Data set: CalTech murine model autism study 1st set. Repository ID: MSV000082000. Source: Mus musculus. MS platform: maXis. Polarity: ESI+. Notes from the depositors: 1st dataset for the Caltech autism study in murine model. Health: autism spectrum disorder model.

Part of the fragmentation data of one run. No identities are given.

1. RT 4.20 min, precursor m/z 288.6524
115.0365 0.22
124.9983 0.51
131.0000 0.45
139.0126 0.27
146.9731 0.22
179.1393 0.22
184.0739 0.67
188.9207 0.23
189.0429 0.25
195.9534 0.25
206.9360 0.30
214.9419 0.39
218.0086 0.26
221.0824 0.31
227.0493 0.31
227.2007 0.46
227.9436 0.23
228.1997 0.42
240.0996 0.78
241.0877 0.36
254.8517 0.25
256.0010 1.00
258.0020 0.25
265.1272 0.28
266.8174 0.24
270.9742 0.48
280.1455 0.47
282.0141 0.29

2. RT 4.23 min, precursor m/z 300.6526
79.0540 0.18
81.0347 0.24
104.1027 0.41
115.9538 0.19
121.1029 0.18
125.0014 0.30
157.0382 0.21
163.0122 0.19
164.9990 0.23
178.0466 0.27
180.9568 0.18
184.0735 0.65
198.9360 0.18
201.0826 0.17
216.9690 0.28
224.1009 0.29
233.9198 0.21
235.0337 0.17
240.1086 0.21
241.0016 0.17
241.1226 0.29
256.0105 0.24
261.0240 0.18
263.1177 0.21
271.1102 0.20
282.1505 0.18
289.3178 0.18
291.1292 1.00

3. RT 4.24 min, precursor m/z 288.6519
86.0936 0.17
104.1058 0.33
112.9908 0.16
124.9990 0.19
166.0929 0.14
178.9207 0.14
184.0720 1.00
191.0657 0.15
196.9332 0.57
198.9654 0.24
210.9724 0.17
214.9348 0.15
227.1964 0.54
233.0525 0.13
240.0310 0.13
240.0973 0.71
245.0870 0.15
255.9988 0.16
260.0182 0.13
268.1486 0.17
271.3300 0.19
276.0305 0.14
278.1608 0.25
287.1445 0.13

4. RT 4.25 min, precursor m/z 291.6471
86.0956 0.68
93.0717 0.51
101.0627 0.31
104.1088 0.27
108.0895 0.28
134.9929 0.21
136.9311 0.21
137.0627 0.23
139.0341 0.26
158.0385 0.21
167.0473 0.31
176.9409 0.24
180.9569 0.22
181.0235 0.37
184.0723 1.00
203.1160 0.22
216.9781 0.31
229.9776 0.20
231.1432 0.19
244.0250 0.32
261.1302 0.19
262.0556 0.27
266.9173 0.19
268.1064 0.22
269.8508 0.31
272.0065 0.20
274.9165 0.28
283.1446 0.20

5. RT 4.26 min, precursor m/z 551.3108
86.0948 0.08
104.1074 0.37
180.9548 0.07
184.0744 0.21
193.0204 0.05
203.0591 0.07
216.9801 0.09
228.0189 0.06
240.1013 0.10
260.9265 0.08
278.9371 0.06
313.2810 0.10
313.3789 0.06
314.0689 0.07
367.1585 0.06
388.1907 0.06
445.0888 0.05
467.2127 0.05
478.3235 0.05
499.2241 0.05
502.3333 0.07
505.2375 0.14
519.3261 0.08
520.3344 0.10
539.7007 0.05
548.2719 0.13
549.2847 0.08
551.3118 1.00

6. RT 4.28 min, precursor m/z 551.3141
104.1062 0.41
133.1035 0.07
154.9459 0.06
180.9606 0.10
184.0706 0.14
198.9524 0.06
216.9760 0.10
240.0964 0.22
260.9251 0.06
275.0046 0.06
289.1639 0.06
298.0750 0.06
313.2695 0.14
367.1925 0.13
411.9469 0.06
413.1867 0.06
443.4444 0.07
463.1312 0.06
498.1869 0.06
502.3304 0.19
505.2436 0.09
507.1973 0.06
518.3256 0.13
521.7661 0.20
522.8055 0.08
531.2639 0.07
543.3275 0.06
551.3157 1.00

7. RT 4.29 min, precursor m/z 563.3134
86.0949 0.04
104.1062 0.27
124.9982 0.07
184.0729 1.00
258.1132 0.04
507.2456 0.15
508.2517 0.04
515.3112 0.02
550.3285 0.03
560.2955 0.02
563.3183 0.16

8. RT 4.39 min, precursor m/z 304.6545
79.0526 0.70
81.0690 0.84
86.0970 1.00
104.1050 0.57
112.9977 0.86
136.9335 0.57
139.0284 0.92
144.0862 0.54
145.0527 0.51
184.0718 0.84
192.9532 0.51
198.9665 0.57
199.9072 0.35
200.2400 0.65
210.9647 0.51
216.9748 0.65
226.9335 0.57
240.0654 0.46
240.0959 0.65
246.9878 0.65
249.1302 0.70
268.1621 0.86

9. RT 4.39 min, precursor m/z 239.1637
139.0223 0.18
177.1165 0.17
179.1437 1.00
180.1511 0.25
193.1633 0.33
198.9856 0.15
204.9419 0.13
206.1177 0.21
221.1519 0.18
223.1163 0.20
224.1250 0.17
227.0962 0.09

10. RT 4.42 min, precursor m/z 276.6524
85.0991 0.39
104.1087 0.31
105.1055 0.34
112.9918 0.54
113.1293 0.38
118.9222 0.38
124.9996 0.38
131.0001 0.32
147.0889 0.35
151.0870 0.34
158.0414 0.62
162.9483 0.39
167.0209 0.39
167.0465 0.45
170.9115 0.42
172.9535 0.46
181.0246 0.49
184.0773 1.00
196.9334 0.32
198.9749 0.45
199.9782 0.31
203.0396 0.39
210.9648 0.32
242.0628 0.32
244.0274 0.47
254.9923 0.34
256.0098 0.45
269.8547 0.43

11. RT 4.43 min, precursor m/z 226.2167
86.0940 0.09
97.0993 0.08
111.1148 0.10
121.1027 0.13
123.1149 0.10
134.9603 0.06
135.1183 0.11
135.9483 0.10
139.1126 0.23
139.1437 0.08
161.9689 0.11
163.9390 0.09
170.1573 0.10
191.1803 0.31
192.1879 0.11
209.1357 0.07
209.1868 0.18
226.2184 1.00

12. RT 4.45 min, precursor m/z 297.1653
85.0987 0.27
109.0982 0.26
112.9837 0.19
136.9257 0.16
141.1256 0.16
162.9469 0.15
164.9889 0.15
184.0734 0.15
194.1654 0.19
198.0879 0.16
206.9290 0.18
214.9407 0.53
232.9467 0.16
237.9930 0.22
239.2340 0.68
240.1130 0.16
252.9577 0.29
256.0051 1.00
257.0024 0.16
267.8460 0.22
270.9702 0.46
273.0062 0.26
274.0140 0.50
275.0181 0.28
276.1370 0.25
277.1647 0.35
293.1479 0.28
294.1361 0.18

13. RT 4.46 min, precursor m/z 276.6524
86.0945 0.67
95.0840 0.54
98.9818 0.48
104.1077 0.48
123.1158 0.88
124.1181 0.44
131.0006 0.48
149.0099 0.44
163.0264 0.42
166.9082 0.69
174.9930 0.77
177.1681 0.50
180.9556 0.63
184.0770 0.60
188.9158 0.44
190.0428 1.00
199.9770 0.40
207.2150 0.67
211.9644 0.56
228.9784 0.63
255.0023 0.71
256.0041 0.69
257.0056 0.52
260.0741 0.42
268.1542 0.40
269.1246 0.60
273.0056 0.48
274.2648 0.52

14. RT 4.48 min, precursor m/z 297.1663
81.0685 0.24
85.1035 0.31
117.9820 0.33
155.1119 0.43
165.0236 0.37
170.9090 0.63
184.0755 0.85
186.9336 0.27
196.9274 0.46
203.1487 0.38
204.0948 0.35
215.9594 0.25
237.9953 0.87
239.2312 1.00
240.0283 0.29
240.1103 0.28
240.9601 0.24
252.9505 0.47
254.0826 0.27
256.0056 0.95
270.9672 0.42
272.0149 0.32
274.0138 0.26
276.0536 0.41
280.2607 0.31
286.1643 0.39
287.1296 0.29
294.1424 0.28

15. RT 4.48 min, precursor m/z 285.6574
85.1005 0.54
98.0688 0.56
104.1027 0.63
118.9162 0.51
136.9339 0.27
149.0065 0.47
154.9449 0.44
172.9505 0.34
180.9606 0.37
184.0737 0.93
190.9465 0.41
198.9665 0.24
228.9789 0.22
239.1523 0.19
244.9373 0.27
265.0718 0.42
268.1517 0.81
276.8859 0.59
277.1519 1.00

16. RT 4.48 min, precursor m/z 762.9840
104.1068 0.77
162.0430 0.05
184.0740 0.40
266.1386 0.05
282.1949 0.06
282.2778 0.06
313.2556 0.09
315.6718 0.05
324.8849 0.09
359.1774 0.07
455.1364 0.07
459.2428 0.37
460.2486 0.08
479.3416 0.09
496.3378 0.14
509.2344 0.06
515.2123 0.08
515.3207 0.21
515.8113 0.07
516.2810 0.06
516.3145 0.07
518.3253 0.62
519.3088 0.11
534.8018 0.06
555.1816 0.06
631.3640 0.06
728.7051 0.05
762.9752 1.00

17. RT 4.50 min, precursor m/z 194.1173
133.0862 0.09
135.0444 0.24
135.1194 0.06
137.1072 0.08
160.1074 0.13
188.9692 0.11
194.1134 1.00

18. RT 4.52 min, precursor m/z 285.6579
104.1134 0.42
139.0275 0.43
149.0082 0.33
154.9386 0.35
184.0758 1.00
198.9663 0.71
219.8679 0.25
242.9870 0.32
246.9879 0.26
254.9540 0.32
258.0340 0.26
259.0444 0.32
260.9000 0.19
276.8483 0.20
277.0454 0.35
277.1553 0.68

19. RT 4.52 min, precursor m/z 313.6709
82.9807 0.09
112.9987 0.10
116.1065 0.08
131.0014 0.08
139.0373 0.09
144.0951 0.07
147.1202 0.14
163.0021 0.08
181.0243 0.09
184.0729 0.36
226.1094 0.07
235.0389 0.09
235.9957 0.10
244.0221 0.16
252.2721 0.11
254.9782 0.12
256.0074 0.11
268.1483 0.27
276.2234 0.07
276.8947 0.08
277.1564 0.54
286.1694 0.08
295.1685 0.09
297.1703 0.11
301.0444 0.08
304.6659 0.11
306.2638 0.07
313.6717 1.00

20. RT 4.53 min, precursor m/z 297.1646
85.1077 0.39
95.0683 0.35
95.0872 0.55
131.0625 0.29
136.9289 0.29
146.0195 0.31
166.0291 0.34
172.9541 0.44
184.0732 0.33
184.1672 0.31
188.9270 0.57
207.1718 0.25
213.9540 0.38
214.9396 0.31
226.9323 0.30
237.0192 0.30
239.2361 0.35
240.1124 0.27
240.9549 0.34
256.0020 1.00
258.0259 0.40
273.0891 0.33
277.1543 0.50
279.2313 0.55
282.2755 0.34
286.1273 0.32
286.1641 0.55
295.0896 0.26

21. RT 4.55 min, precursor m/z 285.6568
104.1068 0.11
105.0350 0.11
130.9931 0.09
154.9411 0.21
159.0659 0.16
167.0468 0.12
184.0712 0.25
187.0280 0.10
191.1801 0.13
198.9797 0.12
200.1724 0.11
216.9218 0.10
224.9901 0.09
227.2036 0.21
231.1066 0.11
238.2338 0.11
250.1281 0.13
255.8486 0.11
261.8318 0.13
267.8202 0.10
267.8662 0.14
268.1238 0.26
275.1006 0.17
276.8337 0.12
276.8674 0.40
277.0841 0.14
277.1549 1.00
279.2327 0.12

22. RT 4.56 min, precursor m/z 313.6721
85.1004 0.03
112.9862 0.05
124.9970 0.03
159.0099 0.04
180.9602 0.03
184.0717 0.20
198.9675 0.03
210.8146 0.04
235.0462 0.05
238.0005 0.03
239.2425 0.03
256.0051 0.05
268.1463 0.07
269.1533 0.04
270.9660 0.04
272.0156 0.03
276.7977 0.05
276.8472 0.04
276.8960 0.05
277.0027 0.03
277.1550 0.18
279.1556 0.07
280.1689 0.03
281.0306 0.03
286.1493 0.03
303.9904 0.04
312.0206 0.05
313.6713 1.00

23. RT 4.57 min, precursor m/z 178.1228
119.0289 0.12
119.0462 0.19
136.9774 0.09
149.0152 0.08
174.0770 0.12
174.7844 0.05
178.1236 1.00

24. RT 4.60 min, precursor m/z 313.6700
79.0193 0.18
91.0550 0.20
104.1106 0.16
139.0329 0.12
149.0122 0.20
150.9081 0.15
154.9462 0.16
158.0404 0.13
162.9441 0.20
167.0424 0.35
184.0728 0.44
214.9680 0.13
215.9378 0.16
228.9738 0.17
234.9319 0.14
237.9952 0.13
244.0278 0.13
252.9610 0.16
261.0334 0.20
271.1131 0.17
271.1574 0.13
274.0141 0.15
276.8253 0.20
277.1564 0.52
286.1648 0.51
294.1429 0.14
296.0602 0.16
313.6674 1.00

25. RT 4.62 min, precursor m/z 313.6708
112.9870 0.17
118.9242 0.11
165.0947 0.07
167.0130 0.07
172.9566 0.08
172.9967 0.09
180.9547 0.16
184.0736 0.09
198.9704 0.11
211.0999 0.09
217.9792 0.10
221.9157 0.10
224.0948 0.14
224.1420 0.07
248.1148 0.07
250.9362 0.10
253.9497 0.07
254.0139 0.09
262.0643 0.09
270.2095 0.10
277.1571 0.22
278.1613 0.07
285.8592 0.09
295.1950 0.09
300.1573 0.11
301.0294 0.07
306.9369 0.07
313.6699 1.00

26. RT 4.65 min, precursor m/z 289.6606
86.0963 0.32
97.0986 0.36
112.9937 0.45
116.0717 0.30
118.9219 0.27
146.1051 0.33
158.0397 0.53
165.9940 0.32
167.0455 0.34
180.9505 0.29
181.0274 0.32
184.0737 0.66
185.0411 0.45
197.0270 0.38
198.9706 0.62
208.0104 0.42
214.9333 0.32
214.9522 0.41
227.2025 1.00
231.1389 0.29
232.9476 0.29
240.1007 0.34
255.2541 0.41
256.0038 0.56
258.0223 0.27
277.1540 0.97
283.1627 0.30
288.0930 0.48

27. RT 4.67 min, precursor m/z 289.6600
86.0945 0.14
101.0033 0.11
107.0843 0.13
135.9130 0.14
150.9645 0.14
154.9895 0.20
155.0382 0.19
165.1560 0.10
181.0294 0.36
184.0742 1.00
188.9117 0.09
206.9285 0.36
220.9571 0.11
223.0561 0.19
228.1978 0.11
228.9779 0.16
237.9958 0.23
240.1073 0.22
240.9558 0.13
247.2336 0.07
252.9546 0.07
256.0090 0.38
265.2527 0.16
273.0106 0.08
274.0286 0.15
277.1543 0.22
288.1413 0.12

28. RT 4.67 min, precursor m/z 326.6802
82.9449 0.19
83.0852 0.21
136.9367 0.24
159.0488 0.32
174.9526 0.41
175.0089 0.23
184.0612 0.33
185.0782 0.19
192.9534 0.18
196.1214 0.22
207.8627 0.39
208.0005 0.21
216.9753 0.35
224.8538 0.21
225.0075 0.30
228.9762 0.23
240.0905 0.40
244.0278 0.22
256.0097 0.21
265.2505 0.32
272.0327 0.29
281.1609 0.38
289.0243 0.33
289.1392 0.26
290.1605 1.00
296.0583 0.39
302.0304 0.54
318.6797 0.24

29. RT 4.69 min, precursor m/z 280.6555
81.0687 0.19
97.0990 0.50
118.9235 0.27
134.0119 0.21
136.9305 0.35
137.0631 0.21
149.0205 0.16
154.9446 0.26
164.9517 0.20
165.0815 0.13
167.0003 0.15
177.0197 0.41
180.9605 0.24
180.9803 0.19
184.0716 1.00
190.9615 0.12
192.9541 0.16
195.1306 0.18
216.9851 0.20
224.1002 0.24
225.1055 0.23
228.9710 0.14
238.9500 0.19
246.9115 0.20
253.9421 0.24
258.0408 0.13
261.0502 0.21
272.1468 0.16

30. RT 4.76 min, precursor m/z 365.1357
81.0657 0.08
109.0404 0.10
115.0384 0.08
129.0437 0.12
166.0622 0.06
184.0700 0.11
204.9505 0.09
227.2021 0.06
252.8901 0.06
266.8235 0.05
269.9704 0.08
285.9961 0.08
289.0787 0.10
294.9419 0.06
307.0995 0.05
318.0155 0.10
319.9998 0.11
336.9709 0.08
339.7998 0.08
354.1587 0.06
357.2072 0.12
359.2422 0.09
365.1355 1.00

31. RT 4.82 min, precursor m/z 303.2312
79.0544 0.18
81.0698 0.12
82.0713 0.08
85.0623 0.07
91.0485 0.07
95.0868 0.07
105.0716 0.08
107.0874 0.09
117.0767 0.07
123.1172 0.22
129.0724 0.07
131.0856 0.13
147.1156 0.12
161.1274 0.10
166.0973 0.07
167.1103 0.11
169.0948 0.08
173.0905 0.10
201.1288 0.13
201.1602 0.08
220.1384 0.07
233.1523 0.08
246.9898 0.07
281.1595 0.07
285.2160 0.13
290.1656 0.14
291.1772 0.09
303.2338 1.00

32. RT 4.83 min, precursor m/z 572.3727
104.0924 0.07
124.9984 0.08
184.0268 0.07
184.0723 1.00
186.0802 0.07
212.9961 0.09
229.1573 0.07
234.9637 0.08
258.0909 0.07
258.1143 0.07
296.0647 0.09
330.6571 0.08
351.1278 0.08
359.1893 0.07
394.0345 0.10
399.2710 0.07
421.2364 0.07
436.2058 0.08
479.8732 0.07
497.1944 0.10
498.7894 0.08
507.9960 0.08
509.8447 0.11
548.4978 0.08
550.7159 0.09
569.2244 0.07
570.3571 0.18
572.3759 0.90

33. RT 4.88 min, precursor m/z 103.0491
79.0175 0.18
84.9624 0.03
88.0229 1.00
88.0772 0.05
91.0697 0.02
97.0271 0.47
103.0502 0.09

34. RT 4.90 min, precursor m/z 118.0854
91.0535 0.05
108.9126 0.05
118.0887 1.00

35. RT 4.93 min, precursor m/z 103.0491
79.0170 0.43
88.0232 1.00
97.0278 0.68
98.0320 0.03
103.0457 0.04

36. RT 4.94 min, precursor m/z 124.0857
83.0591 0.08
106.0266 0.07
110.0217 0.06
124.0855 1.00

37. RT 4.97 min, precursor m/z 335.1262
81.0481 0.13
90.0623 0.08
140.9169 0.08
159.1080 0.12
179.0199 0.08
184.9814 0.09
194.9412 0.13
202.1072 0.10
213.0001 0.09
217.0206 0.09
224.0197 0.12
238.2411 0.12
248.9703 0.10
256.2278 0.10
256.9908 0.10
267.0592 0.10
279.1245 0.15
289.1323 0.05
307.0285 0.08
307.2005 0.05
309.1190 0.05
310.8700 0.18
311.8994 0.13
314.8516 0.08
326.9173 0.12
333.0001 0.05
333.1668 0.21
335.1284 1.00

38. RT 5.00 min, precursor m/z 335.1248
80.9464 0.10
135.0067 0.12
148.9972 0.05
158.9287 0.06
184.9871 0.08
210.9241 0.08
219.9480 0.08
221.0344 0.07
221.1418 0.08
228.2114 0.09
238.9296 0.08
248.1853 0.11
250.9314 0.07
266.8744 0.11
269.2306 0.07
275.0656 0.04
277.1616 0.07
292.9114 0.08
294.8421 0.07
297.1657 0.09
302.0641 0.10
310.9740 0.05
331.1971 0.06
333.0301 0.06
333.0738 0.06
333.1962 0.05
335.1276 1.00

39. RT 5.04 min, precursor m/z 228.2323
90.9778 0.04
171.0073 0.05
177.0182 0.04
180.0132 0.08
181.9477 0.05
211.0035 0.07
211.2155 0.04
228.2307 1.00

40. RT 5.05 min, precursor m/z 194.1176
85.0638 0.12
89.0636 0.11
116.9704 0.09
134.0113 0.09
135.0418 0.40
149.0122 0.14
151.9383 0.08
152.1440 0.11
156.9801 0.04
157.0032 0.11
171.9855 0.11
187.9289 0.08
194.1192 1.00

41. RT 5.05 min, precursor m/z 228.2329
149.0086 0.08
163.0026 0.05
181.9482 0.06
186.9359 0.07
193.0154 0.13
193.1225 0.06
204.9396 0.05
205.0004 0.07
208.9731 0.06
228.2318 1.00

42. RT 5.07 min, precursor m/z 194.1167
89.0612 0.09
135.0328 0.06
135.0454 0.06
136.0467 0.08
136.9596 0.10
140.9984 0.09
162.9933 0.11
167.0219 0.10
175.9163 0.09
177.0157 0.05
177.1112 0.05
188.0231 0.07
194.1189 1.00

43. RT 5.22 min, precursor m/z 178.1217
91.0529 0.10
101.0022 0.19
119.0503 0.09
132.9548 0.05
149.0140 0.09
178.1202 1.00

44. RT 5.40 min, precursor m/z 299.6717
85.0982 0.16
114.0538 0.22
128.0713 0.18
131.0018 0.19
136.9304 0.38
144.0686 0.23
154.1634 0.17
167.0469 0.23
169.0315 0.23
180.9575 0.21
181.0245 0.16
184.0731 1.00
192.8859 0.18
198.9656 0.18
208.1238 0.21
210.9613 0.16
223.0025 0.17
228.9767 0.19
254.9872 0.17
257.2312 0.16
279.1544 0.40
282.1631 0.20
290.8720 0.25
291.1668 0.38
291.2968 0.18
292.7193 0.19
295.1735 0.23
296.0571 0.16

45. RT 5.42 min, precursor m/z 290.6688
95.0857 0.44
104.1065 0.56
118.9217 0.92
136.9003 0.58
178.9193 0.53
180.9629 1.00
181.0265 0.64
184.0711 0.53
198.1181 0.50
212.9683 0.42
214.9523 0.64
226.9321 0.64
227.2058 0.50
232.2247 1.00
240.1015 0.53
240.9546 0.50
241.0612 0.50
258.0022 0.56
282.1529 0.78
289.1384 0.78

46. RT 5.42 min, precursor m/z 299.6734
109.1041 0.29
125.0029 0.23
130.9972 0.21
149.0147 0.23
168.0341 0.17
169.0232 0.16
169.0446 0.22
180.9529 0.14
184.0710 0.72
188.0829 0.16
198.9699 0.31
208.0057 0.17
210.9646 0.29
214.9883 0.11
216.9819 0.16
228.9802 0.14
240.0999 0.18
241.0116 0.18
258.0426 0.17
269.0114 0.15
281.9978 0.08
291.1697 1.00
294.9523 0.27
296.0531 0.11
299.6727 0.91

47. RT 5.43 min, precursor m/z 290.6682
104.1101 0.28
112.9895 0.28
130.9964 0.23
145.0145 0.42
149.0153 0.24
162.0363 0.24
163.0182 0.32
166.0627 0.44
167.0413 0.31
174.0251 0.37
180.9606 0.26
184.0707 1.00
195.0157 0.17
195.9423 0.35
236.8799 0.49
240.0964 0.32
255.2502 0.28
255.9170 0.23
257.9927 0.26
270.7813 0.22
273.9876 0.27
281.0143 0.35
282.1710 0.49
287.2498 0.27
288.1323 0.14
289.1296 0.27

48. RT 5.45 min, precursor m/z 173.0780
130.0536 0.07
149.9403 0.04
150.0139 0.12
167.9579 0.06
167.9766 0.09
169.9786 0.10
173.0769 1.00

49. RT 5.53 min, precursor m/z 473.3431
170.9829 0.04
185.1353 0.07
219.0977 0.05
226.9410 0.06
235.9454 0.07
236.9974 0.05
238.0949 0.04
250.9750 0.05
271.0855 0.06
293.1971 0.05
300.1460 0.06
314.7670 0.05
320.9252 0.07
328.9420 0.04
339.0021 0.06
340.6603 0.06
345.2177 0.04
359.2444 0.04
362.1107 0.06
396.6823 0.07
398.2096 0.04
419.6751 0.06
422.7484 0.05
426.1924 0.04
446.8465 0.06
463.1780 0.04
470.8006 0.05
473.3486 1.00

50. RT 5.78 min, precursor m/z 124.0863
84.9584 0.06
124.0856 1.00

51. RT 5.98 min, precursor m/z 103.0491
79.0175 0.29
88.0227 1.00
97.0276 0.38
98.9084 0.04
100.0325 0.11
